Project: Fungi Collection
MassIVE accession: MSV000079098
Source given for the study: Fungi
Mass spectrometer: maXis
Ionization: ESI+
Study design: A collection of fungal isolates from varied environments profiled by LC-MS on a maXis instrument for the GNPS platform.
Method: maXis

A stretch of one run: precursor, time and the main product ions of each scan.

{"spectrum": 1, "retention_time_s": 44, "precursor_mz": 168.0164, "ions": [[90.0056, 122], [91.0033, 54], [99.0102, 214], [100.0087, 59], [108.0154, 446], [109.0131, 105], [121.9959, 33], [122.9862, 32], [129.0111, 459], [130.0080, 172], [131.0056, 78], [133.9868, 32], [138.0170, 999], [139.0157, 316], [140.0091, 48], [144.9836, 32], [150.9518, 36]]}

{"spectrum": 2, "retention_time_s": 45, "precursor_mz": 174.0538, "ions": [[97.9950, 799], [98.9876, 40], [99.9910, 32], [107.0001, 972], [107.9922, 32], [108.9963, 36], [116.0053, 999], [125.0097, 78], [137.0001, 679], [146.0067, 707], [146.0560, 37], [174.0536, 90]]}

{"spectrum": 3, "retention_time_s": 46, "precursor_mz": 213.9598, "ions": [[97.9949, 164], [106.9995, 338], [107.9958, 50], [116.0057, 326], [117.0031, 51], [125.0084, 58], [137.0009, 859], [137.9973, 100], [146.0071, 999], [147.0046, 141], [176.0071, 242], [177.0039, 63]]}

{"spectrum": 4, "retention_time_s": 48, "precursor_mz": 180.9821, "ions": [[92.9914, 59], [101.0030, 669], [101.0298, 70], [102.0037, 101], [103.0004, 53], [106.9760, 67], [107.0659, 56], [110.0096, 165], [113.9892, 73], [114.9877, 54], [115.0073, 53], [115.9838, 58], [119.0142, 58], [120.0008, 86], [122.9911, 143], [124.9624, 191], [124.9880, 54], [125.9850, 83], [127.0049, 63], [132.9253, 83], [132.9985, 156], [134.9184, 117], [140.0087, 999], [141.0030, 271], [143.9890, 104], [144.9874, 124], [153.0105, 71], [159.0058, 154]]}

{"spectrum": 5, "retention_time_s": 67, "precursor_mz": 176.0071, "ions": [[89.9755, 30], [90.9828, 33], [97.9950, 551], [98.9908, 99], [99.9879, 34], [106.8982, 32], [107.0000, 939], [107.9957, 111], [108.9922, 32], [116.0046, 987], [117.0001, 139], [117.9971, 33], [125.0110, 90], [137.0003, 999], [137.9984, 164], [138.9934, 50], [140.0094, 36], [146.0067, 958], [147.0038, 128], [148.0053, 36]]}

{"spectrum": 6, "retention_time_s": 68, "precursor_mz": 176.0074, "ions": [[89.9826, 53], [97.9948, 683], [98.9925, 58], [99.9860, 49], [100.9973, 55], [106.9209, 31], [106.9993, 739], [108.0006, 61], [108.9958, 71], [116.0054, 999], [117.0018, 158], [118.0019, 31], [125.0100, 191], [129.9898, 35], [137.0004, 748], [137.9970, 131], [138.9970, 72], [140.0103, 32], [146.0060, 904], [147.0030, 188], [148.0007, 59]]}

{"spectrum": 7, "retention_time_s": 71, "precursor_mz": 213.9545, "ions": [[97.9949, 269], [98.9851, 61], [99.9893, 37], [106.9993, 323], [107.9964, 61], [108.9870, 37], [116.0046, 284], [116.9983, 58], [117.9980, 39], [118.9360, 41], [125.0100, 135], [137.0004, 999], [137.9004, 42], [137.9985, 81], [145.9716, 36], [146.0061, 850], [147.0023, 114], [176.0069, 344], [177.0086, 84]]}

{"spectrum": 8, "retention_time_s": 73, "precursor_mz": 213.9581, "ions": [[90.9824, 36], [97.9946, 317], [106.9985, 302], [107.9941, 91], [108.9947, 85], [116.0044, 568], [116.9992, 76], [125.0062, 86], [136.9980, 639], [137.9989, 179], [146.0058, 999], [147.0041, 114], [176.0041, 268], [177.0000, 44]]}

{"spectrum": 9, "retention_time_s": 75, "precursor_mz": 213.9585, "ions": [[97.9945, 541], [98.9917, 46], [99.9850, 52], [106.9995, 685], [107.9958, 73], [108.9968, 39], [116.0050, 671], [117.0011, 44], [117.9980, 55], [125.0111, 166], [136.9361, 37], [136.9995, 759], [137.9973, 119], [146.0068, 999], [147.0038, 108], [148.0055, 50], [176.0061, 410], [177.0074, 95]]}

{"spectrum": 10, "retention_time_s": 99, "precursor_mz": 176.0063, "ions": [[91.9846, 37], [97.9936, 379], [99.9899, 68], [100.9988, 73], [106.9986, 771], [107.9957, 58], [108.9987, 58], [116.0056, 999], [117.0030, 113], [117.9993, 38], [125.0117, 85], [134.9778, 39], [137.0006, 592], [137.9957, 38], [140.0021, 47], [145.9486, 39], [146.0062, 638], [147.0029, 82], [148.0093, 34]]}

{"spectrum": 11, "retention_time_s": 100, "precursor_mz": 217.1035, "ions": [[90.9864, 36], [91.9812, 39], [97.9953, 220], [98.9966, 98], [99.9884, 55], [107.0002, 254], [107.9952, 106], [108.9951, 36], [110.0058, 41], [116.0047, 473], [117.0037, 78], [117.9986, 65], [125.0085, 136], [129.9830, 41], [136.9686, 79], [137.0009, 725], [137.9987, 159], [138.9955, 76], [140.0061, 76], [141.0011, 36], [146.0064, 999], [147.0026, 161], [147.9965, 75], [155.0084, 51], [158.9527, 51], [168.9432, 41], [176.0117, 312], [176.9974, 89]]}

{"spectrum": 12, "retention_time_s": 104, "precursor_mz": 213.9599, "ions": [[90.9841, 33], [97.9941, 317], [98.9907, 105], [106.9986, 391], [107.9932, 66], [108.9909, 33], [116.0056, 466], [117.0045, 67], [118.0028, 71], [125.0117, 92], [134.9771, 38], [137.0011, 788], [137.9977, 172], [138.9959, 57], [146.0060, 999], [147.0069, 191], [148.0047, 57], [176.0072, 234], [177.0063, 40]]}

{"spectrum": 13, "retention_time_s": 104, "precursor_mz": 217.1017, "ions": [[89.9832, 70], [90.9822, 42], [97.9943, 297], [98.9884, 37], [100.9905, 39], [106.9982, 337], [108.9963, 151], [116.0041, 483], [117.0009, 73], [125.0084, 69], [129.9822, 40], [137.0021, 928], [138.0000, 193], [138.9925, 57], [139.9878, 45], [140.0089, 150], [146.0060, 999], [147.0010, 376], [148.0029, 35], [159.0055, 39], [161.0220, 53], [172.8855, 48], [176.0076, 416], [177.0045, 148], [177.9923, 47], [201.0030, 56]]}

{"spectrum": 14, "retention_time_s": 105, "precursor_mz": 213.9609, "ions": [[90.9843, 48], [97.9927, 211], [98.9868, 38], [107.0000, 568], [108.9930, 85], [112.9554, 39], [115.9694, 33], [116.0046, 501], [117.0017, 92], [125.0075, 34], [136.8726, 57], [136.9474, 33], [137.0002, 990], [137.0961, 30], [137.9964, 115], [146.0060, 999], [147.0031, 111], [148.0053, 31], [176.0063, 368], [177.0071, 32]]}

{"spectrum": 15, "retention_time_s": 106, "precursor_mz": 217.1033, "ions": [[90.9860, 86], [97.9954, 147], [98.9887, 44], [106.9983, 343], [107.9947, 121], [116.0058, 499], [117.0029, 123], [117.9996, 89], [125.0071, 70], [136.9129, 46], [137.0004, 999], [137.9990, 161], [138.9960, 133], [140.0070, 140], [140.9946, 70], [146.0067, 914], [147.0062, 328], [147.9964, 78], [158.9480, 61], [158.9896, 40], [159.0080, 34], [176.0071, 308], [177.0031, 139], [178.0084, 81], [217.1060, 132]]}

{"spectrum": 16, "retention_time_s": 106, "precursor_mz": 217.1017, "ions": [[89.9747, 65], [97.9937, 319], [99.9825, 48], [100.9844, 48], [106.9981, 565], [107.9935, 91], [108.9972, 178], [110.0041, 52], [116.0042, 622], [117.0038, 269], [117.9986, 62], [122.9883, 75], [125.0075, 91], [137.0006, 802], [137.9977, 215], [138.9974, 85], [140.0018, 114], [141.0104, 74], [146.0063, 999], [147.0013, 316], [148.0058, 59], [155.0133, 50], [158.9550, 56], [159.0031, 91], [176.0038, 165], [177.0021, 161], [177.9967, 81], [217.0992, 157]]}

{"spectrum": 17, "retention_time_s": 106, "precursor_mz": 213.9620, "ions": [[90.9884, 30], [97.9950, 194], [98.9903, 31], [99.9914, 45], [106.9984, 376], [109.9980, 44], [116.0040, 335], [117.0032, 57], [125.0078, 34], [136.9989, 862], [137.9958, 106], [146.0063, 999], [147.0052, 140], [148.0034, 33], [155.0095, 31], [176.0051, 327], [177.0071, 53]]}

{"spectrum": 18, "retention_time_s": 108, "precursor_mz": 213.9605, "ions": [[97.9951, 159], [98.9914, 61], [99.9856, 33], [102.9637, 37], [106.9988, 513], [107.9959, 54], [108.9954, 51], [116.0054, 462], [116.9981, 56], [125.0106, 109], [137.0001, 828], [138.0000, 101], [146.0054, 999], [147.0066, 149], [148.0002, 49], [176.0058, 203], [177.0065, 54]]}

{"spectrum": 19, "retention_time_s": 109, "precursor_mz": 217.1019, "ions": [[89.9888, 55], [90.9910, 40], [97.9922, 170], [98.9900, 108], [99.9886, 55], [100.9980, 50], [106.9984, 336], [107.9955, 44], [108.9955, 99], [110.0137, 39], [116.0037, 408], [117.0037, 73], [118.0010, 78], [136.1827, 48], [136.9992, 762], [138.0000, 201], [138.9951, 69], [140.0028, 69], [140.9994, 94], [146.0057, 999], [147.0032, 195], [148.0017, 67], [155.0093, 38], [158.9418, 68], [176.0038, 258], [177.0073, 90], [178.0009, 72], [217.1043, 107]]}

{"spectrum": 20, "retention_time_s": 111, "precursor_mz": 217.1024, "ions": [[97.9946, 226], [99.9878, 55], [107.0002, 460], [107.9983, 175], [115.0055, 60], [116.0053, 642], [117.0033, 141], [118.0009, 75], [119.0068, 50], [125.0095, 132], [137.0002, 924], [137.9992, 274], [138.9911, 87], [140.0117, 132], [140.9948, 115], [141.0621, 54], [146.0048, 999], [147.0029, 250], [148.0070, 180], [148.9985, 100], [155.0040, 53], [159.0066, 64], [176.0061, 324], [177.0009, 189], [178.0150, 65], [179.0153, 62], [215.1236, 47], [217.1016, 320]]}

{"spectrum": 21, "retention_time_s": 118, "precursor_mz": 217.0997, "ions": [[90.9808, 51], [97.9944, 186], [98.9932, 124], [99.9912, 148], [106.9998, 409], [107.9942, 151], [108.9954, 98], [116.0047, 671], [117.0043, 190], [117.9949, 50], [122.9818, 84], [125.0156, 55], [136.9996, 643], [137.0787, 49], [137.9961, 331], [138.9972, 84], [140.0089, 83], [140.9872, 55], [141.0459, 92], [146.0059, 999], [147.0039, 324], [148.0068, 86], [158.9465, 49], [158.9901, 68], [176.0037, 329], [177.0068, 104], [178.0083, 55], [217.1007, 106]]}

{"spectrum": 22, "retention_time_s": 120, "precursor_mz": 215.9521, "ions": [[90.9802, 54], [97.9932, 291], [98.9938, 49], [99.9934, 32], [107.0004, 385], [108.9975, 53], [116.0049, 707], [117.0039, 103], [125.0100, 132], [137.0002, 913], [137.9958, 128], [138.9890, 60], [140.0120, 84], [146.0060, 999], [147.0034, 285], [148.0010, 75], [176.0054, 233], [177.0012, 113]]}

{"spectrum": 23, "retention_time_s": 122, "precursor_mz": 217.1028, "ions": [[89.9749, 45], [97.9961, 230], [98.9918, 42], [99.9901, 46], [106.9997, 436], [107.9998, 34], [108.9952, 67], [110.0043, 77], [116.0053, 412], [117.0033, 39], [118.0016, 32], [125.0099, 34], [126.0110, 35], [136.8943, 48], [136.9510, 33], [136.9985, 577], [137.0323, 39], [138.0000, 286], [138.9943, 74], [140.0086, 39], [141.0018, 37], [141.0494, 46], [146.0060, 999], [147.0047, 197], [148.0007, 39], [158.9973, 45], [176.0063, 339], [178.0053, 34]]}

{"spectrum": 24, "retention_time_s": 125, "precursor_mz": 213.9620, "ions": [[90.9854, 63], [97.9948, 348], [98.9854, 42], [99.9874, 62], [106.9068, 43], [106.9974, 401], [108.0021, 61], [116.0038, 359], [117.0084, 39], [125.0083, 192], [134.0220, 44], [134.9771, 46], [136.8675, 41], [137.0003, 999], [137.9956, 72], [138.9942, 48], [142.0408, 34], [146.0053, 943], [147.0039, 198], [155.0062, 33], [176.0058, 289], [177.0001, 111]]}

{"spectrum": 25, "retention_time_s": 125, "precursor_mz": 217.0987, "ions": [[89.9793, 59], [97.9945, 195], [98.9899, 76], [99.9891, 48], [106.9976, 224], [107.9984, 48], [108.9936, 48], [109.9880, 48], [116.0037, 593], [116.9989, 118], [117.9983, 126], [125.0121, 216], [136.9986, 573], [138.0009, 181], [138.9997, 138], [139.9940, 42], [140.0088, 66], [140.9966, 76], [146.0057, 999], [147.0054, 460], [148.0020, 57], [158.9520, 43], [159.0101, 71], [168.9468, 86], [176.0044, 292], [177.0053, 96], [177.9996, 46], [201.0008, 38]]}

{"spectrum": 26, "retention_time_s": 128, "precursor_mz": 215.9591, "ions": [[90.9788, 34], [97.9941, 158], [99.9860, 53], [106.9993, 290], [107.9915, 108], [116.0054, 552], [117.0032, 54], [118.0012, 54], [125.0098, 49], [136.9991, 693], [137.9963, 159], [138.9973, 56], [140.0026, 32], [146.0057, 999], [147.0038, 365], [148.0000, 56], [155.0063, 31], [176.0095, 322], [178.0103, 50]]}

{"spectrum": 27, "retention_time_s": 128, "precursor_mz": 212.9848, "ions": [[90.9849, 60], [97.9949, 98], [106.9987, 242], [107.9983, 50], [116.0041, 397], [117.0132, 51], [125.0048, 79], [136.9349, 45], [137.0007, 742], [137.0772, 39], [146.0069, 999], [147.0023, 43], [176.0066, 428]]}

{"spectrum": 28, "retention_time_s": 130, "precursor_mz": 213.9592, "ions": [[89.9778, 37], [90.9856, 47], [97.9956, 266], [98.9929, 37], [99.9926, 41], [106.9999, 541], [107.9917, 36], [108.0022, 33], [116.0049, 646], [117.0005, 65], [118.9458, 34], [125.0106, 160], [126.0019, 44], [137.0015, 999], [137.9966, 117], [138.9989, 36], [145.8711, 34], [146.0048, 883], [147.0054, 347], [155.0155, 71], [176.0083, 395], [177.0043, 118]]}

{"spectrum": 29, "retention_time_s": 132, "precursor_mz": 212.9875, "ions": [[97.9952, 150], [98.9801, 42], [106.9999, 308], [116.0044, 218], [125.0075, 88], [136.8882, 31], [137.0005, 675], [146.0057, 999], [147.0037, 34], [176.0047, 210], [176.9892, 59]]}

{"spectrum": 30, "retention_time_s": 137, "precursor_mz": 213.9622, "ions": [[97.9938, 228], [107.0002, 426], [107.9925, 87], [116.0047, 364], [116.9993, 53], [125.0138, 70], [136.9996, 819], [137.9969, 102], [146.0065, 999], [147.0017, 80], [155.0139, 46], [176.0059, 210], [177.0090, 59]]}

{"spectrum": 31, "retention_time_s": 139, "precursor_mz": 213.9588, "ions": [[89.9835, 31], [90.9864, 45], [97.9951, 183], [99.9980, 39], [106.9994, 284], [107.9959, 38], [108.9927, 60], [116.0036, 377], [118.0032, 31], [125.0025, 49], [126.0052, 34], [137.0003, 818], [137.0639, 43], [137.9945, 49], [146.0049, 999], [147.0038, 117], [176.0065, 409], [177.0104, 136]]}

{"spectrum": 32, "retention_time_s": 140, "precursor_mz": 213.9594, "ions": [[97.9938, 373], [99.9930, 39], [106.9989, 320], [107.9966, 39], [108.9889, 38], [116.0048, 599], [117.0026, 134], [118.0002, 41], [125.0075, 120], [130.9879, 38], [136.8543, 48], [136.9992, 967], [138.0024, 189], [138.9881, 35], [146.0041, 999], [147.0058, 175], [155.0112, 50], [176.0059, 287], [177.0085, 101]]}

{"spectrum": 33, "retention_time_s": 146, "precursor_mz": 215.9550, "ions": [[62.9035, 42], [97.9948, 245], [98.9896, 33], [106.9985, 507], [107.9959, 34], [108.9952, 33], [116.0030, 482], [117.0039, 37], [125.0080, 130], [126.0125, 35], [136.9998, 999], [137.9933, 278], [138.9996, 50], [140.0128, 63], [146.0063, 957], [147.0085, 150], [148.0028, 75], [155.0133, 38], [176.0066, 252], [177.0046, 123], [177.9972, 59]]}

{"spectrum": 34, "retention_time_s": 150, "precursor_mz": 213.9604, "ions": [[90.9822, 32], [97.9958, 171], [98.9809, 35], [106.9974, 250], [107.9927, 34], [108.9975, 40], [116.0043, 789], [117.0008, 114], [125.0108, 150], [137.0002, 883], [137.9993, 169], [146.0055, 999], [147.0055, 172], [155.0119, 50], [176.0015, 222], [177.0060, 91]]}

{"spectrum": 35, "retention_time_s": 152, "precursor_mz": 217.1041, "ions": [[90.9808, 118], [91.9772, 55], [97.9965, 198], [98.9902, 58], [106.9991, 576], [107.9978, 203], [108.9941, 141], [110.0156, 72], [116.0052, 710], [116.9997, 301], [118.0042, 116], [125.0070, 53], [134.9766, 101], [136.9609, 63], [136.9991, 794], [137.9970, 456], [138.9994, 98], [140.0073, 102], [140.9990, 105], [146.0048, 999], [147.0044, 496], [148.0060, 196], [155.0052, 98], [159.0043, 122], [176.0094, 560], [176.9992, 73], [178.0111, 58], [217.1028, 215]]}

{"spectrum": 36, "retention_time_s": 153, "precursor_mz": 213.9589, "ions": [[97.9940, 149], [98.9974, 82], [99.9918, 38], [106.9994, 660], [107.9927, 79], [108.9907, 54], [116.0051, 687], [117.0023, 89], [125.0081, 89], [136.9423, 43], [136.9992, 999], [138.0001, 165], [139.0048, 46], [146.0067, 927], [147.0031, 276], [147.9882, 44], [155.0132, 44], [176.0078, 393], [177.0032, 85]]}

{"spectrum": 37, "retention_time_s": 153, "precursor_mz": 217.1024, "ions": [[89.9770, 62], [90.9840, 136], [97.9935, 332], [98.9820, 49], [98.9979, 132], [99.9786, 104], [106.9971, 374], [107.9956, 52], [108.9946, 61], [116.0064, 453], [117.0019, 62], [118.0060, 120], [125.0117, 156], [136.9995, 801], [137.9958, 142], [139.0012, 146], [140.0082, 184], [141.0006, 142], [146.0071, 999], [147.0065, 507], [147.9996, 74], [158.9534, 59], [168.9590, 52], [176.0075, 343], [177.0054, 231], [178.0050, 53], [217.1040, 135]]}

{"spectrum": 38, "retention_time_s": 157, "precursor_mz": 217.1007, "ions": [[90.9828, 45], [97.9956, 192], [98.9983, 45], [106.9989, 428], [107.9969, 94], [108.9911, 52], [110.0009, 45], [110.1043, 45], [116.0039, 261], [117.0015, 113], [117.9962, 41], [125.0064, 140], [129.9920, 41], [136.9425, 42], [136.9993, 696], [137.9966, 132], [138.9968, 51], [140.0056, 93], [145.9654, 38], [146.0050, 999], [147.0037, 229], [148.0082, 125], [159.0097, 68], [176.0082, 231], [177.0135, 78], [178.0156, 41], [217.1015, 179]]}

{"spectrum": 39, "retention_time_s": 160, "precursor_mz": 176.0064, "ions": [[89.9767, 31], [97.9950, 312], [98.9874, 56], [99.9858, 88], [106.9992, 519], [107.9925, 117], [108.9927, 75], [110.0071, 56], [116.0051, 999], [117.0020, 85], [119.9196, 33], [125.0099, 70], [126.9986, 31], [129.9903, 36], [137.0003, 397], [137.9950, 155], [138.9857, 53], [146.0058, 541], [147.0084, 80], [148.0028, 59]]}

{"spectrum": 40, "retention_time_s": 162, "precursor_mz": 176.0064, "ions": [[97.9933, 451], [98.9890, 69], [99.9852, 113], [107.0003, 614], [107.9982, 116], [108.9844, 44], [116.0054, 999], [117.0024, 135], [125.0106, 98], [126.0044, 36], [136.9984, 382], [137.9955, 92], [138.9944, 45], [140.0094, 42], [146.0058, 366], [147.0053, 37], [148.0065, 56]]}

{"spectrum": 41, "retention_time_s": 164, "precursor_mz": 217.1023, "ions": [[97.9945, 173], [106.9993, 420], [107.9996, 52], [108.9944, 60], [116.0029, 565], [117.0003, 74], [118.0024, 102], [118.9425, 69], [125.0035, 56], [136.9985, 646], [137.0704, 40], [137.9996, 140], [138.9978, 128], [140.0048, 126], [140.9970, 81], [141.8281, 36], [145.9626, 43], [146.0058, 999], [147.0017, 265], [148.0034, 77], [157.0170, 38], [158.9386, 45], [159.0060, 37], [176.0070, 252], [177.0062, 64], [177.9928, 100], [179.9896, 36], [217.1053, 121]]}

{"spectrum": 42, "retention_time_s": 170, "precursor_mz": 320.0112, "ions": [[134.9822, 54], [162.9715, 999], [163.9740, 98], [164.9677, 62], [166.9576, 57], [180.9848, 444], [181.9916, 109], [182.9852, 130], [198.9938, 54], [240.9847, 746], [241.9908, 77], [242.9866, 101], [258.9881, 105]]}

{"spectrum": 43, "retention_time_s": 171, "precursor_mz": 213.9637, "ions": [[89.9813, 46], [97.9950, 105], [98.9844, 30], [99.9853, 86], [106.9998, 378], [107.9967, 80], [108.9915, 56], [116.0042, 355], [116.9971, 65], [125.0096, 90], [136.9982, 769], [137.9981, 157], [146.0067, 999], [146.9998, 176], [155.0075, 31], [176.0064, 209], [177.0039, 97]]}

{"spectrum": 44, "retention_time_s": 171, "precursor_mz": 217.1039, "ions": [[90.9865, 50], [97.9945, 407], [99.9884, 42], [106.9998, 356], [107.9989, 73], [108.9951, 104], [116.0058, 403], [117.0029, 215], [125.0121, 91], [136.9986, 582], [137.9989, 204], [139.0034, 74], [140.0087, 96], [140.9850, 77], [141.0040, 40], [146.0056, 999], [147.0061, 241], [148.0027, 131], [159.0042, 103], [176.0092, 235], [177.0078, 154], [178.0101, 70], [217.1029, 155]]}

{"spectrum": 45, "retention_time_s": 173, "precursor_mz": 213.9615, "ions": [[97.9938, 233], [98.9843, 35], [106.9998, 329], [107.9939, 45], [108.9971, 41], [116.0042, 618], [117.0054, 42], [119.9181, 71], [120.9938, 40], [125.0030, 48], [126.0051, 46], [134.9800, 59], [136.9994, 964], [137.9997, 126], [146.0064, 999], [146.0426, 53], [147.0029, 120], [176.0087, 366]]}

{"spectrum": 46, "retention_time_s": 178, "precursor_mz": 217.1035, "ions": [[97.9947, 387], [98.9852, 93], [99.9885, 52], [107.0000, 241], [107.9938, 160], [110.0070, 50], [116.0052, 520], [117.0012, 94], [117.9948, 49], [122.9943, 70], [125.0063, 139], [126.0051, 47], [137.0009, 999], [137.0419, 51], [137.9980, 124], [138.9949, 176], [140.0107, 150], [140.9970, 48], [146.0060, 691], [147.0033, 118], [148.0050, 98], [158.9561, 107], [159.0067, 86], [168.9509, 42], [176.0070, 198], [177.0013, 150], [177.9910, 52], [217.1043, 79]]}

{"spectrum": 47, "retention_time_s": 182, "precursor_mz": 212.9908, "ions": [[97.9935, 288], [98.9782, 40], [99.9802, 37], [107.0001, 264], [107.9964, 30], [116.0049, 404], [125.0056, 97], [136.9989, 687], [137.9972, 34], [138.9983, 35], [146.0082, 999], [155.0121, 30], [176.0085, 319]]}

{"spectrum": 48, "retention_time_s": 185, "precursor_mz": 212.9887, "ions": [[89.9790, 34], [97.9932, 188], [99.9887, 37], [106.9992, 349], [116.0044, 522], [117.0124, 37], [125.0143, 82], [129.9933, 56], [137.0003, 726], [137.9976, 53], [146.0069, 999], [147.0011, 73], [176.0064, 476], [177.0014, 32]]}

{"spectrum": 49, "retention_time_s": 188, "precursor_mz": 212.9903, "ions": [[97.9939, 170], [106.9989, 359], [116.0037, 424], [125.0142, 44], [136.9989, 698], [138.0013, 58], [146.0069, 999], [155.0116, 46], [176.0075, 278]]}

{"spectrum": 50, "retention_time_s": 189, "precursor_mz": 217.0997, "ions": [[90.9865, 75], [97.9948, 153], [106.9979, 359], [107.9950, 73], [108.9949, 50], [110.0137, 39], [116.0035, 409], [117.0016, 96], [117.9994, 74], [125.0104, 49], [136.9509, 36], [137.0005, 754], [137.9977, 236], [138.9985, 98], [140.0099, 69], [140.9972, 40], [146.0063, 999], [147.0040, 221], [148.0056, 169], [176.0069, 234], [177.0053, 118], [178.0065, 45], [217.1018, 44]]}

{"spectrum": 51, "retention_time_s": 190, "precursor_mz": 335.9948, "ions": [[101.9496, 453], [134.9438, 41], [137.9646, 49], [152.9530, 41], [164.9215, 38], [164.9401, 74], [176.9116, 42], [178.9025, 115], [178.9504, 42], [179.8526, 50], [179.9610, 999], [180.9498, 76], [181.9481, 72], [182.9567, 44], [197.9713, 441], [215.9793, 208], [216.9797, 71], [218.9488, 48], [230.9664, 70], [256.9273, 57], [257.9209, 66], [257.9771, 765], [258.0476, 38], [258.9196, 44], [258.9749, 66], [258.9999, 44], [259.9702, 71], [275.9684, 145]]}
